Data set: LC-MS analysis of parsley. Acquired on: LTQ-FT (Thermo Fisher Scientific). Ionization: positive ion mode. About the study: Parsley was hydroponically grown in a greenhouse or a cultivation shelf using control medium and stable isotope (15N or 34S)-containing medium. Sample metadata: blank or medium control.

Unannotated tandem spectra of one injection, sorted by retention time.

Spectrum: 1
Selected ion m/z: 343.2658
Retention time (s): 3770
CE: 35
peak | Product m/z | int
1 | 307.1932 | 29
2 | 325.3324 | 1000

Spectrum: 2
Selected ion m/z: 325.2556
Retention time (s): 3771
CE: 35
peak | Product m/z | int
1 | 95.0475 | 23
2 | 120.9777 | 30
3 | 151.1365 | 20
4 | 157.0199 | 28
5 | 211.1771 | 20
6 | 213.2292 | 31
7 | 265.2462 | 20
8 | 268.1785 | 369
9 | 269.2114 | 1000
10 | 307.2594 | 267

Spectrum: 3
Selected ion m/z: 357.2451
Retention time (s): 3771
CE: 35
peak | Product m/z | int
1 | 241.2422 | 143
2 | 245.2222 | 431
3 | 262.9531 | 125
4 | 269.1984 | 136
5 | 296.3036 | 242
6 | 297.3105 | 228
7 | 303.2924 | 185
8 | 311.2208 | 222
9 | 314.3578 | 322
10 | 315.6576 | 444
11 | 320.6549 | 226
12 | 321.3549 | 1000
13 | 328.4075 | 625
14 | 333.6594 | 200

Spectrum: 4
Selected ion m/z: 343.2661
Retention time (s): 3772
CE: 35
peak | Product m/z | int
1 | 307.3442 | 31
2 | 314.3879 | 185
3 | 315.3651 | 57
4 | 325.3371 | 1000

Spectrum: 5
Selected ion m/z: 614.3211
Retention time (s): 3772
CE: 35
peak | Product m/z | int
1 | 307.0977 | 108
2 | 331.4123 | 72
3 | 409.4489 | 71
4 | 486.1282 | 72
5 | 489.0382 | 81
6 | 526.4322 | 103
7 | 556.4221 | 120
8 | 568.1171 | 69
9 | 578.5182 | 99
10 | 587.4855 | 99
11 | 595.5533 | 342
12 | 596.2549 | 1000
13 | 597.1752 | 286
14 | 597.7792 | 135

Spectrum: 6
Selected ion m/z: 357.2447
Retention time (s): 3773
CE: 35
peak | Product m/z | int
1 | 245.2660 | 42
2 | 263.2763 | 30
3 | 314.3797 | 40
4 | 315.7568 | 65
5 | 321.2929 | 103
6 | 339.3326 | 1000
7 | 340.4103 | 34

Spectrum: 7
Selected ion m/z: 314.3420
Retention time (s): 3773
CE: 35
peak | Product m/z | int
1 | 268.2281 | 42
2 | 273.3080 | 23
3 | 296.3399 | 1000
4 | 297.2260 | 27

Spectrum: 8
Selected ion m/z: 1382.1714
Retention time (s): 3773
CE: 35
peak | Product m/z | int
1 | 1364.0627 | 1000

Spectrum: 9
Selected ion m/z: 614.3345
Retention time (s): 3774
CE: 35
peak | Product m/z | int
1 | 331.3802 | 173
2 | 338.2095 | 157
3 | 351.3979 | 146
4 | 375.3404 | 182
5 | 459.1033 | 188
6 | 554.4764 | 154
7 | 556.0696 | 166
8 | 572.5851 | 165
9 | 577.8612 | 170
10 | 578.6041 | 147
11 | 583.2199 | 185
12 | 591.4075 | 274
13 | 596.1735 | 1000
14 | 597.0705 | 756

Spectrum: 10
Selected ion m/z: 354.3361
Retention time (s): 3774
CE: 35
peak | Product m/z | int
1 | 224.1615 | 38
2 | 242.2650 | 48
3 | 266.8904 | 42
4 | 308.2123 | 97
5 | 309.3596 | 124
6 | 310.2915 | 103
7 | 312.9579 | 229
8 | 318.7780 | 73
9 | 329.7409 | 45
10 | 330.9185 | 103
11 | 335.3041 | 172
12 | 336.3401 | 1000
13 | 337.1976 | 175
14 | 344.9854 | 51

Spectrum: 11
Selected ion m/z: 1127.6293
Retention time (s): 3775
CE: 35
peak | Product m/z | int
1 | 1028.3413 | 851
2 | 1081.6993 | 286
3 | 1094.7676 | 692
4 | 1109.5872 | 1000
5 | 1110.7798 | 220
6 | 1113.0339 | 759

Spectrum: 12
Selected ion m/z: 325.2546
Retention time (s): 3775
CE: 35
peak | Product m/z | int
1 | 95.0187 | 28
2 | 169.0847 | 20
3 | 213.1859 | 28
4 | 247.2879 | 57
5 | 268.2048 | 306
6 | 269.1859 | 1000
7 | 307.2638 | 224

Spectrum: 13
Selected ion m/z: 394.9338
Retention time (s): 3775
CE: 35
peak | Product m/z | int
1 | 175.1959 | 26
2 | 283.2067 | 22
3 | 284.9753 | 28
4 | 333.3217 | 38
5 | 337.0933 | 29
6 | 359.3207 | 37
7 | 361.1658 | 26
8 | 377.3489 | 1000
9 | 386.2477 | 25

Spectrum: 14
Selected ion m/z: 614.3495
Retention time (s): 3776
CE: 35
peak | Product m/z | int
1 | 314.0328 | 114
2 | 381.0447 | 185
3 | 413.3837 | 107
4 | 521.2914 | 301
5 | 553.8603 | 105
6 | 559.4108 | 173
7 | 568.0737 | 210
8 | 571.1691 | 153
9 | 581.9413 | 181
10 | 594.7064 | 127
11 | 595.5489 | 302
12 | 596.3425 | 1000
13 | 597.3526 | 384
14 | 606.3410 | 169

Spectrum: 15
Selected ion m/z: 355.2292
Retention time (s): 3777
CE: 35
peak | Product m/z | int
1 | 243.1519 | 26
2 | 267.1302 | 37
3 | 313.3843 | 34
4 | 314.0006 | 183
5 | 319.3987 | 43
6 | 326.4066 | 1000
7 | 336.3972 | 127
8 | 337.2753 | 899

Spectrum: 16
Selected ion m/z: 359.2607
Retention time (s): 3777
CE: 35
peak | Product m/z | int
1 | 106.0168 | 23
2 | 323.1311 | 63
3 | 340.4222 | 1000
4 | 341.4119 | 562

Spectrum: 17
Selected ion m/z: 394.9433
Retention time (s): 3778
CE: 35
peak | Product m/z | int
1 | 241.0041 | 22
2 | 255.1301 | 38
3 | 281.1201 | 21
4 | 307.3284 | 23
5 | 319.1034 | 41
6 | 335.2803 | 28
7 | 337.1338 | 26
8 | 338.4149 | 49
9 | 339.3326 | 29
10 | 376.3697 | 299
11 | 377.3914 | 1000

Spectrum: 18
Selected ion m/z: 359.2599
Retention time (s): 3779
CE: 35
peak | Product m/z | int
1 | 106.0277 | 748
2 | 135.1301 | 147
3 | 207.0950 | 152
4 | 251.2553 | 279
5 | 276.1989 | 237
6 | 286.2873 | 513
7 | 287.2106 | 153
8 | 299.2995 | 172
9 | 300.3192 | 138
10 | 313.2717 | 412
11 | 317.0919 | 167
12 | 323.3992 | 1000
13 | 326.9196 | 296
14 | 330.9003 | 261

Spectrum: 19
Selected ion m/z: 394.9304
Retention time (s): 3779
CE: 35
peak | Product m/z | int
1 | 253.1747 | 26
2 | 274.0556 | 22
3 | 293.3169 | 46
4 | 337.1671 | 22
5 | 338.2274 | 21
6 | 339.2637 | 52
7 | 352.8393 | 45
8 | 367.1283 | 21
9 | 372.9229 | 37
10 | 376.4267 | 345
11 | 377.3025 | 1000

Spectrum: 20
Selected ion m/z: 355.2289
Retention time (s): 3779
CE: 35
peak | Product m/z | int
1 | 243.2090 | 32
2 | 261.2309 | 42
3 | 267.1799 | 29
4 | 309.2582 | 28
5 | 313.7908 | 262
6 | 319.2749 | 65
7 | 331.7333 | 39
8 | 336.6897 | 268
9 | 337.3206 | 1000

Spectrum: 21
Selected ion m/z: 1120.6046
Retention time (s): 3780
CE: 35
peak | Product m/z | int
1 | 462.9576 | 167
2 | 637.4481 | 271
3 | 804.2034 | 157
4 | 810.2355 | 193
5 | 832.6292 | 116
6 | 867.1021 | 169
7 | 878.1135 | 249
8 | 943.5050 | 230
9 | 983.1316 | 294
10 | 990.1193 | 604
11 | 1051.3606 | 272
12 | 1102.5708 | 1000

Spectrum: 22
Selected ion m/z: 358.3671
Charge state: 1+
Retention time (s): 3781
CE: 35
peak | Product m/z | int
1 | 106.1013 | 30
2 | 312.3636 | 30
3 | 317.1581 | 28
4 | 322.2968 | 25
5 | 340.4178 | 1000
6 | 341.4065 | 104

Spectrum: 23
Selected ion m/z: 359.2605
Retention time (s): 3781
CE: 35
peak | Product m/z | int
1 | 102.0335 | 29
2 | 105.9189 | 90
3 | 255.2115 | 24
4 | 265.2411 | 23
5 | 275.9877 | 26
6 | 296.2541 | 117
7 | 323.2066 | 107
8 | 341.3864 | 1000

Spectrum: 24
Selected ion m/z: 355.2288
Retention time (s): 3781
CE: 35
peak | Product m/z | int
1 | 201.1879 | 24
2 | 261.2931 | 33
3 | 267.1498 | 41
4 | 297.2763 | 25
5 | 313.7994 | 190
6 | 327.3984 | 343
7 | 331.7226 | 41
8 | 337.2919 | 1000
9 | 338.3561 | 21

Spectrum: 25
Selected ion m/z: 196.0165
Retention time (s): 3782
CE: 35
peak | Product m/z | int
1 | 89.0468 | 38
2 | 110.0783 | 54
3 | 121.0261 | 31
4 | 137.1033 | 58
5 | 138.0388 | 987
6 | 139.1427 | 141
7 | 151.1038 | 81
8 | 151.9631 | 46
9 | 154.8970 | 1000
10 | 160.9070 | 53
11 | 172.9242 | 61
12 | 177.0591 | 152
13 | 178.1319 | 163
14 | 187.1039 | 31

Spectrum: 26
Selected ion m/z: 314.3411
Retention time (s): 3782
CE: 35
peak | Product m/z | int
1 | 272.2886 | 24
2 | 273.0337 | 42
3 | 296.3358 | 1000

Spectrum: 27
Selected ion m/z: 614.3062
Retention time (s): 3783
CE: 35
peak | Product m/z | int
1 | 313.1787 | 110
2 | 329.3763 | 97
3 | 366.0732 | 129
4 | 392.4415 | 82
5 | 522.2518 | 80
6 | 533.8739 | 117
7 | 567.5034 | 162
8 | 568.3527 | 155
9 | 569.8874 | 137
10 | 577.7988 | 77
11 | 592.8889 | 86
12 | 595.0555 | 155
13 | 596.2763 | 1000
14 | 597.2487 | 230

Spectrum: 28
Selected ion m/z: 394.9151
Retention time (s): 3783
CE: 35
peak | Product m/z | int
1 | 173.1841 | 24
2 | 213.2437 | 27
3 | 259.2219 | 33
4 | 293.2678 | 47
5 | 295.3579 | 29
6 | 301.3397 | 53
7 | 307.3656 | 21
8 | 324.3670 | 24
9 | 365.9578 | 43
10 | 367.3913 | 31
11 | 375.0673 | 28
12 | 376.3095 | 220
13 | 377.3799 | 1000

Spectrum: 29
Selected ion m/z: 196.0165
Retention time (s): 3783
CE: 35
peak | Product m/z | int
1 | 89.0532 | 29
2 | 122.0004 | 31
3 | 125.1684 | 30
4 | 133.0298 | 32
5 | 138.0097 | 1000
6 | 139.0262 | 77
7 | 149.0794 | 39
8 | 152.0448 | 151
9 | 152.9367 | 30
10 | 154.8916 | 877
11 | 163.1036 | 29
12 | 168.1274 | 45
13 | 177.0853 | 146
14 | 178.0716 | 133

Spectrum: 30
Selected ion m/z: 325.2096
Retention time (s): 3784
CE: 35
peak | Product m/z | int
1 | 212.1443 | 52
2 | 213.1982 | 31
3 | 247.2070 | 59
4 | 268.1843 | 1000
5 | 269.2703 | 977
6 | 306.7070 | 23
7 | 307.3104 | 207
8 | 309.2914 | 21

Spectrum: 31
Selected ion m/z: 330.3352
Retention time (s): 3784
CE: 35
peak | Product m/z | int
1 | 102.0625 | 45
2 | 106.0837 | 78
3 | 286.3555 | 75
4 | 288.9926 | 21
5 | 312.3697 | 1000
6 | 313.2094 | 39

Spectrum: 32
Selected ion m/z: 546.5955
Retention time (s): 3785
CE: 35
peak | Product m/z | int
1 | 294.3446 | 103
2 | 297.3608 | 558
3 | 300.2759 | 86
4 | 403.3307 | 107
5 | 430.4061 | 85
6 | 486.3971 | 110
7 | 505.5033 | 231
8 | 510.4891 | 191
9 | 515.2073 | 68
10 | 528.4885 | 1000
11 | 529.2991 | 344
12 | 532.4736 | 71
13 | 533.9760 | 119
14 | 537.0039 | 153

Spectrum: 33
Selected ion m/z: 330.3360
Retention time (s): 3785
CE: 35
peak | Product m/z | int
1 | 102.0702 | 65
2 | 106.1093 | 67
3 | 286.2294 | 51
4 | 312.3501 | 1000
5 | 313.2946 | 57

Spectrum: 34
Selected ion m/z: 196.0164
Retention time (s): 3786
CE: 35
peak | Product m/z | int
1 | 95.0456 | 26
2 | 109.9575 | 32
3 | 111.0784 | 26
4 | 121.0647 | 31
5 | 133.1153 | 30
6 | 135.0712 | 41
7 | 138.0287 | 933
8 | 139.0545 | 114
9 | 151.0386 | 60
10 | 152.0141 | 69
11 | 154.9900 | 1000
12 | 165.1305 | 34
13 | 177.2265 | 81
14 | 178.1549 | 168

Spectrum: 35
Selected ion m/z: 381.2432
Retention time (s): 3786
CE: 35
peak | Product m/z | int
1 | 293.0150 | 35
2 | 309.0390 | 37
3 | 310.0048 | 34
4 | 321.3117 | 96
5 | 323.1365 | 54
6 | 335.2880 | 77
7 | 337.3293 | 63
8 | 339.9324 | 125
9 | 345.3249 | 87
10 | 353.0080 | 41
11 | 353.7197 | 72
12 | 362.7375 | 139
13 | 363.4072 | 1000
14 | 369.6903 | 37

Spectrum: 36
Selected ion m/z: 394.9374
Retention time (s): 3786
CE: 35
peak | Product m/z | int
1 | 233.2400 | 24
2 | 237.0934 | 24
3 | 269.3397 | 24
4 | 281.2567 | 31
5 | 323.3163 | 40
6 | 339.2585 | 22
7 | 352.1311 | 24
8 | 353.0860 | 25
9 | 354.2143 | 23
10 | 359.0249 | 26
11 | 377.4016 | 1000

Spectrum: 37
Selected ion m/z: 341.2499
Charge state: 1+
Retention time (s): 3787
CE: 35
peak | Product m/z | int
1 | 108.9983 | 20
2 | 121.0558 | 28
3 | 135.1254 | 32
4 | 147.0618 | 27
5 | 189.0786 | 20
6 | 217.1194 | 23
7 | 247.2958 | 44
8 | 305.3636 | 24
9 | 312.3648 | 48
10 | 323.2214 | 1000

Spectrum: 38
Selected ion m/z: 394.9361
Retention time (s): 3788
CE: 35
peak | Product m/z | int
1 | 132.9374 | 24
2 | 281.1516 | 31
3 | 297.3203 | 26
4 | 319.2751 | 25
5 | 335.2690 | 45
6 | 348.3419 | 34
7 | 353.9177 | 48
8 | 359.3939 | 29
9 | 377.3354 | 1000
10 | 385.3201 | 25

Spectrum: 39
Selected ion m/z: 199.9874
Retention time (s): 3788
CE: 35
peak | Product m/z | int
1 | 97.0735 | 29
2 | 158.9311 | 1000
3 | 181.1610 | 21
4 | 182.0912 | 30

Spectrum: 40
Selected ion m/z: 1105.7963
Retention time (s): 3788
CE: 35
peak | Product m/z | int
1 | 737.7134 | 249
2 | 766.9275 | 483
3 | 1063.9685 | 1000

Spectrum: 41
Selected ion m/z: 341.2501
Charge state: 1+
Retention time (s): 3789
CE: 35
peak | Product m/z | int
1 | 109.1132 | 28
2 | 121.0468 | 25
3 | 135.1313 | 42
4 | 147.0346 | 23
5 | 161.0568 | 21
6 | 175.1803 | 22
7 | 305.3201 | 38
8 | 312.3611 | 38
9 | 323.2533 | 1000

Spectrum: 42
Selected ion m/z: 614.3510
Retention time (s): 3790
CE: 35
peak | Product m/z | int
1 | 287.2144 | 94
2 | 307.3313 | 202
3 | 353.1353 | 139
4 | 402.7571 | 63
5 | 535.5444 | 67
6 | 552.5807 | 75
7 | 563.9556 | 136
8 | 567.4781 | 113
9 | 568.5557 | 116
10 | 570.5610 | 75
11 | 573.0317 | 111
12 | 595.4462 | 503
13 | 596.4582 | 1000
14 | 597.4163 | 227

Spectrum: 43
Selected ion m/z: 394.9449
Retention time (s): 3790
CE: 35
peak | Product m/z | int
1 | 199.1971 | 23
2 | 241.2434 | 24
3 | 307.2062 | 32
4 | 311.2406 | 35
5 | 323.1574 | 31
6 | 334.2340 | 30
7 | 337.2344 | 43
8 | 348.3444 | 27
9 | 349.2016 | 37
10 | 352.8409 | 46
11 | 359.3643 | 49
12 | 373.8796 | 25
13 | 377.3174 | 1000
14 | 385.7343 | 27

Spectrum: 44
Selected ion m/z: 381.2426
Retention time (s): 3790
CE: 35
peak | Product m/z | int
1 | 193.0172 | 24
2 | 213.1119 | 39
3 | 265.1460 | 24
4 | 293.3006 | 53
5 | 321.3600 | 49
6 | 322.2601 | 24
7 | 323.2853 | 66
8 | 334.9827 | 73
9 | 339.9946 | 48
10 | 345.3228 | 49
11 | 353.1922 | 37
12 | 363.3705 | 1000
13 | 364.4364 | 25
14 | 373.1385 | 39

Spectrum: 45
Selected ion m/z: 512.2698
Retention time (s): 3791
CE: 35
peak | Product m/z | int
1 | 193.1643 | 146
2 | 287.0153 | 151
3 | 301.0492 | 120
4 | 367.9130 | 163
5 | 428.8332 | 151
6 | 467.3063 | 125
7 | 470.5468 | 122
8 | 476.0038 | 181
9 | 486.8990 | 183
10 | 491.8382 | 122
11 | 493.5854 | 385
12 | 494.4501 | 1000
13 | 495.4321 | 128
14 | 503.2755 | 227

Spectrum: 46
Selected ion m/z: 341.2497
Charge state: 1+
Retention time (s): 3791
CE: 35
peak | Product m/z | int
1 | 120.9765 | 27
2 | 134.9993 | 45
3 | 149.0618 | 30
4 | 247.1487 | 36
5 | 305.2524 | 38
6 | 312.3602 | 24
7 | 323.2667 | 1000

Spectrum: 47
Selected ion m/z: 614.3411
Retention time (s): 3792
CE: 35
peak | Product m/z | int
1 | 177.1499 | 111
2 | 194.9688 | 119
3 | 380.3133 | 144
4 | 415.2662 | 98
5 | 482.8576 | 177
6 | 559.9935 | 86
7 | 567.8843 | 130
8 | 570.4670 | 94
9 | 572.3058 | 181
10 | 578.3585 | 147
11 | 593.2412 | 208
12 | 595.4976 | 505
13 | 596.4620 | 1000
14 | 597.2919 | 203

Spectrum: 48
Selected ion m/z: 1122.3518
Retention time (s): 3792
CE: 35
peak | Product m/z | int
1 | 666.3182 | 68
2 | 678.2211 | 62
3 | 766.5125 | 85
4 | 768.0933 | 64
5 | 778.1046 | 422
6 | 779.3046 | 78
7 | 790.1685 | 250
8 | 878.0626 | 285
9 | 890.1406 | 517
10 | 891.3386 | 83
11 | 970.2087 | 94
12 | 990.2744 | 1000
13 | 991.2239 | 749
14 | 1086.5367 | 100

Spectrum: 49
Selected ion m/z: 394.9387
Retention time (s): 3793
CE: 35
peak | Product m/z | int
1 | 187.0331 | 22
2 | 199.1830 | 34
3 | 209.2390 | 28
4 | 213.2304 | 21
5 | 300.6786 | 56
6 | 311.3639 | 21
7 | 349.6733 | 27
8 | 350.8608 | 34
9 | 353.3871 | 33
10 | 376.3416 | 243
11 | 377.3794 | 1000

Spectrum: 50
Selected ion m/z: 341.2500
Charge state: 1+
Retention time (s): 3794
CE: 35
peak | Product m/z | int
1 | 307.3478 | 44
2 | 315.3770 | 65
3 | 325.3233 | 1000

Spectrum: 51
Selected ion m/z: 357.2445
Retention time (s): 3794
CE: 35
peak | Product m/z | int
1 | 245.1292 | 38
2 | 321.2823 | 90
3 | 328.3771 | 42
4 | 339.3023 | 1000

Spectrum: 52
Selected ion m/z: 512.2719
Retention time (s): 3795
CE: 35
peak | Product m/z | int
1 | 178.9317 | 101
2 | 230.8820 | 89
3 | 373.7879 | 104
4 | 382.2342 | 128
5 | 401.1730 | 115
6 | 404.4148 | 193
7 | 413.3354 | 103
8 | 424.4338 | 206
9 | 450.4220 | 88
10 | 467.3047 | 94
11 | 475.8291 | 216
12 | 494.1465 | 1000
13 | 495.4253 | 730
14 | 496.4611 | 108

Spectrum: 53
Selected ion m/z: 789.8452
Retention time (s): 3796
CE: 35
peak | Product m/z | int
1 | 272.0585 | 167
2 | 406.8833 | 140
3 | 427.3210 | 116
4 | 597.6189 | 152
5 | 631.6039 | 153
6 | 663.7222 | 161
7 | 672.6933 | 299
8 | 673.7325 | 122
9 | 689.4932 | 215
10 | 728.0259 | 204
11 | 745.1250 | 265
12 | 758.2562 | 222
13 | 770.8226 | 1000
14 | 771.7962 | 195

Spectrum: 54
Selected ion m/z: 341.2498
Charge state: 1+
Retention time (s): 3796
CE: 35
peak | Product m/z | int
1 | 307.2838 | 41
2 | 314.3889 | 206
3 | 325.3477 | 1000

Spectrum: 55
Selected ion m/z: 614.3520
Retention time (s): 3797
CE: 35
peak | Product m/z | int
1 | 287.1934 | 149
2 | 409.1774 | 193
3 | 410.7853 | 225
4 | 428.3714 | 137
5 | 560.4288 | 301
6 | 566.4131 | 142
7 | 568.2900 | 147
8 | 578.2602 | 272
9 | 585.7120 | 273
10 | 595.6277 | 1000
11 | 596.4096 | 567
12 | 597.2252 | 593
13 | 604.1255 | 209
14 | 605.6033 | 312

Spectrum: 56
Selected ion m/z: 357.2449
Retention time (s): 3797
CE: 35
peak | Product m/z | int
1 | 316.0335 | 20
2 | 321.2917 | 100
3 | 339.3485 | 1000
4 | 348.3380 | 22

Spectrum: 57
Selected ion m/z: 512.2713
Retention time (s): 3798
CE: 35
peak | Product m/z | int
1 | 368.7209 | 146
2 | 377.1584 | 122
3 | 380.6810 | 119
4 | 382.2276 | 150
5 | 390.4492 | 286
6 | 396.1436 | 122
7 | 430.2077 | 192
8 | 470.5535 | 181
9 | 471.1883 | 130
10 | 489.0093 | 131
11 | 494.0977 | 1000
12 | 494.7742 | 690
13 | 498.1106 | 153
14 | 502.7339 | 139

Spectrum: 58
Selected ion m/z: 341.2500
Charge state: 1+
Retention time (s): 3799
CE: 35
peak | Product m/z | int
1 | 307.2564 | 34
2 | 325.3157 | 1000

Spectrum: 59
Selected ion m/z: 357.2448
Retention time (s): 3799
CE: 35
peak | Product m/z | int
1 | 245.2263 | 31
2 | 315.9533 | 30
3 | 321.3271 | 106
4 | 338.6607 | 678
5 | 339.3506 | 1000

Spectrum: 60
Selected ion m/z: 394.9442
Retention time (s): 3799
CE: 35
peak | Product m/z | int
1 | 159.0765 | 25
2 | 199.1817 | 24
3 | 359.6837 | 22
4 | 367.2370 | 32
5 | 376.3164 | 184
6 | 377.3133 | 1000
